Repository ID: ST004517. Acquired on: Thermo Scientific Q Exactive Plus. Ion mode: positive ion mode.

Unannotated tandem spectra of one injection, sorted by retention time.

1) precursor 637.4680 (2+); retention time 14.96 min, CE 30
{"peaks": {"89.0598": 293,"97.0649": 82,"97.4213": 55,"97.4277": 57,"99.0805": 113,"101.0599": 136,"110.0362": 108,"115.0754": 419,"117.0910": 999,"118.0946": 58,"133.0862": 174,"149.0235": 53,"157.1224": 109,"175.1330": 524,"177.1124": 108,"193.0491": 115,"233.1751": 228,"237.0757": 45,"291.2164": 101,"349.2596": 51,"407.3028": 64,"637.4644": 126,"772.1376": 45,"792.5666": 67,"850.6080": 66,"908.6465": 96,"966.6835": 92,"1024.7272": 84}}

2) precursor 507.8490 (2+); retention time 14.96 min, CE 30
{"peaks": {"81.0314": 211,"87.0442": 999,"89.0601": 69,"97.4229": 161,"115.0753": 114,"117.0909": 344,"157.1027": 54,"175.1331": 128,"186.1238": 125,"200.1219": 118,"215.1462": 56,"229.1423": 74,"244.1665": 122,"302.2074": 53,"341.1947": 64,"417.2456": 72,"447.2948": 72,"621.4094": 94,"679.4600": 150,"707.4542": 150,"737.4962": 122,"765.4943": 146,"766.4972": 82,"772.2621": 65,"773.2490": 55,"795.5393": 72,"811.3801": 60,"823.5392": 145}}

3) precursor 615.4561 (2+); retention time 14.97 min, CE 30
{"peaks": {"85.1015": 46,"87.0441": 238,"89.0596": 239,"97.0645": 45,"99.0803": 83,"100.7980": 32,"101.0597": 228,"101.0961": 34,"115.0752": 329,"117.0909": 999,"127.0273": 37,"133.0857": 234,"157.1225": 86,"173.1466": 39,"175.1329": 490,"177.1126": 39,"179.1285": 33,"233.1749": 260,"291.2160": 72,"407.3029": 52,"581.3931": 39,"615.4612": 203,"748.5465": 53,"771.6534": 70,"806.5772": 67,"864.6181": 76,"922.6559": 78}}

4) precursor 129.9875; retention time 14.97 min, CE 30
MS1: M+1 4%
{"peaks": {"71.0277": 999,"90.0919": 803,"102.0822": 735,"118.9713": 752}}

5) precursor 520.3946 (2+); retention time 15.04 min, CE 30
{"peaks": {"79.0653": 57,"87.0442": 565,"97.0649": 108,"97.4213": 89,"99.0804": 235,"101.0960": 152,"108.0858": 225,"115.0754": 627,"116.0788": 83,"117.0910": 999,"118.0943": 60,"137.1069": 60,"157.1223": 174,"166.1270": 62,"175.1329": 817,"176.1360": 75,"204.1540": 256,"233.1525": 56,"233.1747": 571,"251.1856": 83,"262.1950": 238,"291.2166": 273,"349.2579": 134,"367.2671": 77,"407.3015": 90,"465.3427": 72,"503.3699": 84,"503.8683": 59}}

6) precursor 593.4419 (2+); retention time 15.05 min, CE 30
{"peaks": {"87.0442": 214,"89.0598": 136,"97.0651": 73,"97.4220": 75,"97.4282": 48,"99.0804": 117,"101.0598": 118,"101.0961": 95,"108.0860": 60,"115.0755": 357,"117.0910": 999,"118.0946": 44,"133.0859": 46,"147.1020": 42,"157.1227": 118,"159.1380": 35,"175.1329": 525,"176.1364": 41,"203.0916": 43,"233.1752": 313,"291.2165": 123,"349.2582": 72,"407.3005": 59,"584.9297": 36,"820.5923": 90,"878.6348": 69,"936.6789": 77,"937.6656": 42}}

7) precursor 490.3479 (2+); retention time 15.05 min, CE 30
{"peaks": {"72.6292": 23,"87.0442": 999,"88.0474": 39,"97.4239": 111,"97.4295": 23,"99.0804": 63,"101.0961": 51,"111.4842": 24,"115.0756": 109,"117.0910": 128,"145.0861": 36,"157.1229": 54,"159.1375": 27,"175.1334": 72,"203.1277": 88,"221.1391": 55,"222.7762": 27,"233.1749": 58,"278.3507": 28,"279.1811": 30,"284.7056": 38,"337.2223": 35,"395.2647": 46,"397.1773": 24,"490.3487": 32,"702.5010": 57,"772.4313": 30,"946.5602": 32}}

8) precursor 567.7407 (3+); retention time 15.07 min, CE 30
{"peaks": {"117.0908": 833,"133.0864": 861,"156.7471": 111,"175.1329": 999,"177.1119": 471,"199.7021": 115,"221.1386": 301,"233.1747": 407,"233.5789": 120,"273.6753": 143,"504.3300": 133,"605.3780": 173,"622.3986": 223,"663.4144": 136,"680.4412": 262,"738.4899": 234,"772.3367": 187,"796.5273": 281,"854.5720": 141}}

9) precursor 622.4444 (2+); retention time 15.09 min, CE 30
{"peaks": {"87.0442": 999,"88.0475": 25,"89.0599": 171,"94.1300": 29,"95.3376": 27,"97.0650": 32,"99.0804": 53,"101.0598": 121,"101.0959": 51,"110.0363": 46,"115.0756": 127,"117.0910": 341,"127.8457": 27,"131.0702": 24,"133.0859": 115,"157.1229": 51,"175.1331": 157,"177.1126": 53,"193.0497": 50,"195.1234": 32,"203.1279": 64,"233.1745": 94,"251.0897": 33,"309.1936": 28,"622.4396": 63,"771.6782": 48}}

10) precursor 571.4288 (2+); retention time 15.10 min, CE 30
{"peaks": {"87.0442": 282,"89.0597": 105,"97.4223": 161,"99.0804": 92,"101.0598": 132,"101.0960": 58,"108.0859": 52,"115.0755": 269,"117.0910": 999,"133.0860": 54,"175.1332": 565,"204.1538": 50,"221.0811": 56,"233.1748": 407,"262.1946": 48,"270.7091": 57,"291.2169": 129,"349.2580": 82,"407.3006": 73,"558.7530": 47,"562.9135": 84,"718.5271": 68,"776.5751": 53,"834.6097": 71,"872.6917": 49,"892.6525": 55,"893.6548": 63,"950.7017": 71}}

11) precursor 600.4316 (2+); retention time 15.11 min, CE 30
{"peaks": {"85.1016": 48,"87.0442": 999,"88.0477": 38,"89.0596": 165,"97.4243": 127,"99.0803": 45,"101.0599": 70,"101.0963": 46,"110.0367": 43,"113.0596": 35,"115.0753": 143,"117.0909": 258,"133.0862": 135,"144.1173": 34,"144.9818": 31,"163.0978": 40,"166.4485": 32,"175.1331": 126,"203.1275": 54,"233.1745": 110,"255.6879": 33,"261.1693": 50,"283.2634": 306,"344.3180": 214,"410.1439": 30,"772.2630": 43,"806.5909": 45,"864.6263": 44}}

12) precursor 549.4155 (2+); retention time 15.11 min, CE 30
{"peaks": {"87.0443": 234,"89.0601": 70,"94.2925": 48,"97.0649": 40,"99.0806": 101,"101.0598": 319,"101.0964": 60,"105.4693": 38,"108.0858": 87,"115.0755": 249,"117.0910": 999,"118.0941": 60,"125.4501": 38,"137.1070": 62,"142.0896": 44,"147.9827": 42,"163.1572": 45,"175.1329": 513,"175.6345": 53,"204.1537": 58,"226.6616": 42,"233.1749": 397,"262.1954": 73,"291.2168": 118,"407.3012": 63,"532.3887": 67,"790.5942": 93,"848.6197": 59}}

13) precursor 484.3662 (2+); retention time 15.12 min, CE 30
{"peaks": {"67.9547": 318,"69.0703": 59,"71.0860": 809,"73.0288": 106,"73.0655": 61,"83.0856": 47,"85.1013": 999,"87.0442": 252,"89.0597": 970,"97.4210": 91,"97.4269": 114,"99.1166": 87,"101.0598": 87,"117.0907": 253,"133.0857": 558,"141.1642": 99,"177.1125": 192,"199.2049": 75,"257.2490": 63,"542.4431": 49,"561.3496": 124,"578.3748": 125,"619.3891": 82,"636.4143": 173,"654.0310": 49,"694.4547": 165,"752.5030": 54,"772.1011": 65}}

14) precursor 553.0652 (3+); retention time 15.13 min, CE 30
{"peaks": {"115.0755": 868,"117.0911": 978,"118.9923": 167,"133.0860": 838,"133.0951": 189,"157.1228": 278,"160.8024": 162,"175.1331": 999,"177.1126": 401,"233.1753": 543,"426.2960": 180,"472.8222": 189,"503.3063": 292,"636.4297": 182,"753.4991": 189,"771.7774": 248,"859.2156": 194}}

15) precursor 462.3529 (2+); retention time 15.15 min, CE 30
{"peaks": {"67.8172": 319,"67.8211": 173,"71.0861": 891,"73.0289": 82,"76.6283": 65,"77.0791": 62,"83.0856": 87,"85.1014": 999,"87.0444": 197,"89.0598": 912,"97.4260": 221,"99.1169": 89,"115.1070": 59,"117.0913": 351,"133.0861": 389,"141.1640": 203,"166.0321": 68,"177.1124": 144,"187.0040": 71,"250.1029": 64,"257.2485": 63,"291.2396": 62,"534.3465": 107,"575.3681": 133,"592.3911": 273,"650.4290": 211,"708.4705": 113,"771.9274": 78}}

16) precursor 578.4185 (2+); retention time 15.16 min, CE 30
{"peaks": {"87.0442": 999,"89.0598": 117,"99.0803": 54,"101.0599": 60,"101.0963": 51,"103.0391": 28,"110.0367": 26,"115.0752": 117,"117.0912": 228,"133.0854": 46,"145.0860": 32,"151.4644": 25,"157.1225": 32,"175.1333": 140,"203.1282": 72,"221.1396": 30,"233.1752": 69,"279.1812": 44,"284.7079": 28,"287.6057": 25,"300.2899": 84,"578.4269": 40,"674.3703": 26,"686.4249": 25,"762.5585": 32,"799.8434": 28,"878.6239": 27,"1111.1344": 29}}

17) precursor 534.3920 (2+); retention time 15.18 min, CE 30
{"peaks": {"87.0441": 463,"89.0598": 52,"97.1772": 41,"97.4269": 146,"99.0803": 97,"101.0597": 999,"101.0964": 41,"115.0754": 142,"117.0910": 591,"133.0859": 48,"141.5019": 43,"175.1327": 212,"194.2929": 47,"203.4927": 41,"233.1750": 102,"256.2629": 73,"291.2178": 46,"439.6158": 43,"459.4351": 46,"473.4854": 42,"682.7003": 48,"760.5310": 65,"771.9977": 83,"818.5903": 50,"876.6224": 55,"900.6290": 42}}

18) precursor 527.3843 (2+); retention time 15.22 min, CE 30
{"peaks": {"85.1011": 190,"87.0444": 574,"89.0599": 348,"97.4250": 558,"99.0804": 219,"108.0857": 143,"113.8332": 159,"115.0756": 734,"117.0907": 999,"133.0860": 327,"156.8225": 164,"157.1227": 216,"164.1978": 140,"175.1326": 476,"186.7377": 131,"233.1754": 430,"262.1955": 205,"652.1285": 152,"771.9703": 176}}

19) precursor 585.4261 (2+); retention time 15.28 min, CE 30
{"peaks": {"87.0441": 295,"89.0597": 99,"91.6474": 55,"99.0803": 143,"101.0601": 62,"101.0961": 133,"108.0853": 66,"115.0753": 431,"117.0909": 999,"124.7798": 51,"131.0702": 250,"133.0854": 86,"134.1142": 51,"135.1014": 49,"157.1223": 146,"169.5674": 54,"175.1329": 602,"176.1377": 68,"177.1124": 59,"233.1744": 418,"241.6886": 92,"291.2172": 156,"349.2599": 90,"407.3010": 93,"433.0116": 49,"561.6208": 51,"576.9117": 68,"972.0465": 57}}

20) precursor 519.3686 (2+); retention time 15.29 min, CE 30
{"peaks": {"87.0442": 999,"88.0477": 24,"89.0599": 24,"97.4267": 57,"99.0802": 55,"101.0966": 27,"106.0309": 21,"115.0751": 93,"117.0908": 171,"145.0856": 30,"157.1232": 37,"159.1378": 34,"175.1327": 85,"203.1274": 63,"215.1641": 27,"221.1391": 29,"233.1745": 49,"261.1703": 21,"279.1813": 30,"395.2644": 38,"519.3705": 42,"702.4972": 31,"716.7968": 27,"760.5425": 28}}

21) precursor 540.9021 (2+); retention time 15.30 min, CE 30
{"peaks": {"85.1015": 93,"87.0442": 374,"89.0598": 119,"97.4222": 203,"97.4288": 90,"99.0805": 174,"101.0961": 133,"108.0858": 167,"115.0754": 422,"117.0910": 999,"133.0859": 166,"137.1072": 105,"157.1225": 166,"166.1285": 68,"175.1331": 649,"191.1280": 58,"204.1542": 64,"233.1750": 421,"256.2643": 76,"262.1952": 160,"291.2172": 125,"311.2942": 101,"327.2008": 124,"349.2586": 57,"367.2676": 69,"407.2985": 79,"465.3404": 65,"523.4197": 88}}

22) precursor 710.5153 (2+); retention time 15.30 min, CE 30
{"peaks": {"99.0803": 124,"101.0599": 154,"110.0361": 201,"115.0754": 541,"117.0911": 999,"118.0947": 66,"133.0858": 344,"149.0235": 126,"157.1224": 153,"175.1331": 487,"177.1121": 130,"193.0498": 184,"206.0575": 80,"233.1751": 282,"237.0756": 99,"283.1751": 84,"325.1266": 70,"407.3030": 65,"710.5096": 135,"771.8525": 65,"822.5668": 55,"824.5829": 54,"830.3124": 62,"996.7067": 104,"1054.7468": 67,"1055.7618": 84,"1112.7738": 99,"1115.6567": 64}}

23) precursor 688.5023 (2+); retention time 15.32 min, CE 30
{"peaks": {"97.0647": 91,"97.4249": 167,"99.0803": 95,"101.0596": 135,"101.0960": 65,"110.0362": 140,"115.0754": 479,"117.0910": 999,"118.0943": 52,"119.0857": 286,"131.0699": 73,"133.0856": 412,"157.1221": 125,"173.1175": 49,"175.1331": 446,"177.1120": 107,"193.0492": 126,"206.0567": 53,"233.1748": 276,"239.1494": 68,"291.2173": 107,"355.2643": 493,"373.2744": 109,"460.4798": 48,"671.4031": 62,"836.5884": 54,"952.6698": 76,"1010.7130": 99}}

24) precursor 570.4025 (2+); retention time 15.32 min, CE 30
{"peaks": {"85.1012": 131,"87.0441": 999,"87.7136": 84,"89.0598": 342,"97.4252": 99,"99.0807": 133,"101.0602": 108,"115.0753": 407,"117.0911": 554,"131.0705": 176,"133.0858": 148,"157.1227": 111,"175.1338": 289,"182.1242": 82,"233.1745": 143,"257.5556": 88,"261.2330": 84,"322.9798": 107,"371.2274": 159,"619.2983": 109}}

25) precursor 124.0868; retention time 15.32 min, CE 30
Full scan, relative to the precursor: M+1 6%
{"peaks": {"53.9295": 812,"55.8520": 972,"80.8486": 874,"84.5412": 999}}

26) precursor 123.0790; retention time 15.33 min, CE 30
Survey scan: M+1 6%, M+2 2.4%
{"peaks": {"79.0396": 948,"90.0638": 999,"92.0211": 818,"109.9568": 848,"111.8427": 793}}

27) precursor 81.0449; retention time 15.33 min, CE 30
{"peaks": {"70.0295": 999}}

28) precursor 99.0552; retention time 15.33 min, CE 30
{"peaks": {"55.0549": 405,"61.1987": 187,"63.2255": 200,"70.0264": 202,"83.0860": 999}}

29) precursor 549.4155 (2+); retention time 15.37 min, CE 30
{"peaks": {"87.0441": 508,"97.0650": 86,"97.4272": 85,"99.0802": 244,"101.0964": 182,"108.0857": 214,"115.0753": 481,"117.0910": 999,"137.1071": 78,"157.1225": 182,"175.1329": 798,"204.1543": 245,"233.1749": 638,"233.6766": 79,"234.1787": 59,"241.6880": 90,"251.1850": 69,"262.1955": 290,"291.2170": 271,"299.7312": 73,"309.2274": 89,"349.2585": 193,"367.2699": 85,"407.3005": 155,"465.3416": 69,"532.3877": 147,"541.4038": 70,"848.6270": 63}}

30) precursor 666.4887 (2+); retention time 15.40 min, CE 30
{"peaks": {"97.0648": 59,"97.4219": 198,"99.0806": 92,"101.0599": 142,"101.0961": 146,"110.0363": 75,"115.0756": 431,"117.0910": 999,"131.0705": 74,"133.0860": 229,"157.1224": 166,"175.1330": 493,"177.1128": 67,"195.1227": 98,"233.1752": 363,"241.6875": 125,"291.2167": 133,"311.2071": 99,"349.2579": 54,"369.2481": 76,"370.2520": 59,"407.2985": 83,"666.4891": 147,"771.4031": 65,"908.6508": 141,"966.6940": 65,"1024.7281": 83,"1082.7804": 68}}

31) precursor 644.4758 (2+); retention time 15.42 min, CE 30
{"peaks": {"89.0599": 222,"97.0649": 58,"99.0806": 175,"101.0598": 98,"101.0961": 98,"115.0755": 441,"117.0911": 999,"131.0706": 64,"133.0860": 268,"157.1226": 200,"157.7924": 55,"175.1329": 548,"177.1129": 63,"193.0497": 57,"212.6683": 54,"233.1760": 300,"267.1780": 60,"281.1024": 56,"291.2167": 80,"407.3005": 59,"411.4021": 55,"635.9651": 60,"644.4801": 158,"864.6278": 79,"922.6691": 57,"947.3381": 54,"980.7184": 101,"1257.9873": 63}}

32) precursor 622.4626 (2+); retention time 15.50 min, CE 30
{"peaks": {"87.0442": 316,"89.0597": 131,"97.4228": 238,"99.0804": 174,"101.0965": 74,"108.0860": 85,"112.7842": 78,"113.0450": 66,"115.0753": 483,"117.0909": 999,"119.8571": 83,"125.7745": 71,"127.7168": 69,"133.0856": 86,"157.1228": 122,"175.1331": 503,"233.1750": 331,"235.1260": 75,"409.8933": 73,"431.6606": 89,"436.0691": 73,"510.1173": 79,"771.6587": 88}}

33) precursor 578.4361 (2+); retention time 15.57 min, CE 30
{"peaks": {"87.0441": 292,"97.0647": 145,"97.4217": 118,"99.0805": 142,"101.0962": 123,"108.0858": 162,"115.0753": 631,"116.0788": 63,"117.0909": 999,"137.1065": 67,"157.1222": 169,"173.1170": 66,"175.1330": 537,"176.1356": 47,"204.1541": 104,"212.6653": 51,"233.1753": 403,"234.1781": 72,"262.1952": 76,"291.2156": 166,"349.2597": 72,"367.2711": 61,"407.3001": 108,"569.9222": 53,"732.5381": 49,"771.9131": 62,"848.6315": 95,"933.5211": 47}}

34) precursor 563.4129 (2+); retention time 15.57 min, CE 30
{"peaks": {"87.0441": 999,"97.0649": 110,"97.4240": 230,"99.0804": 81,"101.0964": 85,"115.0754": 463,"116.3577": 52,"117.0911": 411,"175.1328": 186,"176.1356": 73,"183.1825": 53,"203.1279": 96,"233.1741": 186,"529.0577": 66,"537.0533": 65,"692.6564": 67,"1118.4116": 64}}

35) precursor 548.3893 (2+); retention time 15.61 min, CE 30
{"peaks": {"87.0442": 999,"93.3086": 59,"93.3552": 54,"97.4256": 241,"115.0750": 116,"117.0909": 97,"165.6631": 51,"203.1277": 68,"266.0865": 57,"350.1842": 63}}

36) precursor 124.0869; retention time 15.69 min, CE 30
{"peaks": {"52.6072": 927,"52.6426": 805,"57.8638": 942,"73.1020": 856,"78.4530": 861,"98.9876": 999,"103.8132": 907}}

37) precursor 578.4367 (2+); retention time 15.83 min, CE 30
{"peaks": {"87.0442": 754,"89.0593": 86,"97.0650": 152,"97.4219": 236,"97.4287": 105,"99.0804": 189,"101.0962": 204,"108.0857": 239,"115.0756": 589,"117.0910": 999,"157.1223": 216,"159.1382": 83,"175.1329": 758,"204.1544": 80,"233.1749": 685,"241.6881": 206,"262.1959": 255,"270.7096": 121,"291.2163": 219,"309.2286": 106,"349.2592": 241,"367.2704": 127,"407.3022": 150,"561.9130": 89,"570.4255": 122,"814.3683": 77,"869.3386": 71,"895.7556": 75}}

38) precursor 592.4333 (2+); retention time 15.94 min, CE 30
{"peaks": {"87.0442": 999,"88.0479": 62,"89.0598": 104,"97.0649": 115,"97.4217": 180,"99.0811": 108,"101.0598": 83,"101.0961": 74,"115.0755": 638,"117.0911": 673,"118.0945": 68,"126.7122": 60,"157.1226": 173,"158.1750": 60,"159.1375": 72,"175.1323": 287,"185.6291": 59,"188.9099": 66,"233.1749": 182,"259.7034": 65,"284.7074": 66,"285.4503": 66,"301.8594": 66,"435.0414": 66,"487.5096": 64,"771.6915": 75,"792.6907": 73}}

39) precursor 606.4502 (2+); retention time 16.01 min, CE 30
{"peaks": {"87.0443": 239,"89.0602": 45,"97.0649": 117,"97.4252": 192,"99.0805": 144,"101.0962": 65,"115.0753": 999,"116.0790": 46,"117.0910": 470,"119.4443": 42,"132.0646": 43,"133.0861": 62,"149.2599": 48,"157.1225": 163,"175.1326": 312,"204.1526": 61,"211.6591": 44,"231.1595": 52,"233.1746": 227,"240.6789": 97,"269.7014": 90,"270.7078": 55,"291.2167": 108,"328.7488": 45,"405.2875": 51,"407.2991": 68,"606.4516": 78,"771.7573": 79}}

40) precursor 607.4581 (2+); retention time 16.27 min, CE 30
{"peaks": {"87.0441": 833,"93.3594": 87,"97.4272": 259,"99.0807": 138,"111.7569": 86,"115.0754": 392,"117.0910": 999,"127.9993": 78,"137.1071": 136,"157.1225": 260,"175.1330": 601,"178.9086": 77,"182.9188": 78,"204.1539": 93,"233.1747": 539,"241.6883": 188,"262.1964": 128,"291.2162": 225,"349.2585": 158,"501.9536": 83,"984.6076": 86,"1203.9619": 96}}

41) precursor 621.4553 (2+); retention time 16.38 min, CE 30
{"peaks": {"87.0441": 999,"97.4219": 238,"97.4287": 109,"99.0806": 137,"101.0962": 123,"115.0755": 202,"117.0908": 451,"157.1227": 142,"175.1326": 323,"198.5330": 62,"203.1276": 117,"215.9093": 65,"233.1751": 244,"284.7046": 97,"308.4833": 69,"337.2252": 97,"395.2682": 79,"625.3694": 81,"771.6954": 133,"812.7784": 65}}

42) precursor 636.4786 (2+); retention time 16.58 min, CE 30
{"peaks": {"88.0476": 78,"97.0646": 129,"97.4250": 373,"99.0807": 93,"101.0964": 80,"108.0858": 188,"115.0756": 576,"117.0910": 999,"119.0244": 65,"157.1226": 218,"175.1332": 651,"233.1753": 529,"241.6879": 87,"262.1953": 114,"291.2177": 117,"299.7303": 90,"301.0359": 85,"407.3018": 105,"474.6354": 78,"627.9663": 111,"750.0936": 76,"771.7621": 83,"910.3705": 71}}

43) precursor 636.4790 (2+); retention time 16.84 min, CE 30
{"peaks": {"97.0655": 82,"97.4205": 126,"97.4275": 212,"99.0806": 140,"101.0963": 125,"108.0858": 200,"115.0756": 428,"117.0911": 999,"157.1224": 228,"159.1381": 132,"175.1331": 541,"193.6952": 73,"204.1546": 121,"212.6668": 88,"233.1751": 521,"262.1956": 158,"262.5984": 80,"270.7091": 83,"291.2168": 207,"335.8279": 75,"349.2579": 137,"367.2717": 83,"407.3010": 121,"465.3442": 83,"627.9661": 86,"771.6662": 120,"906.6819": 74,"1188.6853": 71}}

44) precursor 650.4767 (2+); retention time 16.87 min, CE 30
{"peaks": {"97.4245": 385,"99.0807": 230,"101.0965": 153,"108.0862": 79,"115.0754": 426,"117.0911": 999,"157.1227": 323,"159.1388": 100,"175.1333": 599,"203.1281": 154,"227.2003": 104,"233.1752": 402,"251.1858": 78,"255.6850": 94,"261.7014": 116,"264.9384": 77,"270.7090": 101,"291.2167": 241,"337.2246": 80,"349.2585": 88,"387.2884": 77,"395.2652": 139,"407.3045": 88,"453.3073": 99,"585.0950": 77,"641.9594": 111,"650.4747": 178,"771.6721": 128}}

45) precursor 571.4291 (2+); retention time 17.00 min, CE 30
{"peaks": {"85.1015": 122,"87.0441": 115,"89.0598": 999,"97.4217": 148,"102.0675": 80,"117.0907": 66,"133.0862": 495,"137.1778": 51,"177.1120": 231,"183.1774": 55,"199.1245": 63,"207.6389": 69,"221.1386": 113,"229.6516": 79,"243.1526": 59,"251.6641": 63,"262.5352": 53,"273.6792": 82,"399.0841": 58,"428.2603": 110,"437.2751": 65,"562.9149": 246,"563.4211": 162}}

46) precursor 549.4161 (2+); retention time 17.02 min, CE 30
{"peaks": {"80.0549": 112,"85.1015": 143,"87.0444": 117,"89.0244": 64,"89.0598": 999,"90.0630": 67,"102.0670": 71,"104.9375": 74,"108.7654": 64,"131.6069": 64,"133.0860": 599,"136.6689": 66,"177.1124": 251,"180.9417": 71,"221.1383": 115,"245.9601": 71,"251.6654": 101,"265.1636": 79,"368.4476": 69,"403.3823": 64,"406.2496": 191,"414.7638": 111,"444.9816": 80,"540.9031": 326,"541.4068": 157,"549.4120": 75,"836.6780": 80,"1005.7598": 81}}

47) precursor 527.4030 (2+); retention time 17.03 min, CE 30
{"peaks": {"73.0288": 96,"76.7426": 71,"80.0549": 112,"85.1014": 138,"87.0445": 128,"89.0598": 999,"95.7272": 68,"97.4248": 73,"110.7360": 74,"119.9672": 63,"133.0858": 545,"158.9762": 63,"177.1124": 236,"221.1384": 98,"243.1530": 77,"251.6639": 80,"341.3404": 76,"384.2374": 120,"392.7473": 108,"419.6446": 69,"518.8886": 379,"519.3891": 150,"688.5684": 85,"692.0039": 77,"947.2181": 81}}

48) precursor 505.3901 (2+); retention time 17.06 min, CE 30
{"peaks": {"70.6194": 87,"71.0861": 140,"73.0290": 130,"75.3374": 82,"85.1012": 114,"87.4586": 79,"89.0599": 999,"97.4217": 227,"102.0673": 143,"117.0285": 89,"133.0859": 501,"177.1121": 223,"187.4848": 104,"362.2231": 175,"370.7351": 112,"453.9193": 98,"496.8742": 183,"497.3781": 187,"772.0120": 164,"953.3638": 136}}

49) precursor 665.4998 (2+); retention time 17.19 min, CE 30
{"peaks": {"97.0650": 55,"97.4239": 234,"99.0804": 150,"101.0962": 118,"108.0855": 189,"115.0754": 453,"117.0910": 999,"118.0945": 76,"157.1227": 256,"159.1377": 65,"175.1331": 630,"212.6671": 66,"215.1646": 69,"233.1750": 493,"233.6769": 57,"241.6881": 81,"262.1957": 190,"270.7094": 131,"291.2158": 179,"299.7293": 91,"349.2579": 127,"407.3000": 147,"425.3155": 57,"465.3427": 90,"656.9852": 82,"657.4867": 68,"665.4902": 83,"906.6605": 57}}

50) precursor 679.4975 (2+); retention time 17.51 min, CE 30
{"peaks": {"97.0651": 94,"99.0804": 190,"101.0962": 129,"108.0855": 114,"115.0754": 596,"117.0910": 999,"133.0860": 173,"157.1225": 211,"159.1384": 112,"175.1329": 614,"193.0486": 69,"204.1536": 77,"233.1750": 303,"255.6857": 108,"270.7106": 95,"284.7069": 94,"290.7242": 71,"291.2168": 191,"299.7286": 88,"349.2558": 72,"390.6842": 59,"395.2646": 121,"468.3203": 62,"504.0836": 65,"679.4919": 86,"793.4356": 62,"923.1331": 68,"1031.9813": 65}}

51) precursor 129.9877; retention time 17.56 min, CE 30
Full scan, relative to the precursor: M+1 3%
{"peaks": {"51.8367": 722,"56.4000": 665,"58.3912": 747,"61.6868": 733,"66.5672": 862,"85.1172": 721,"97.4225": 999,"104.5830": 761}}
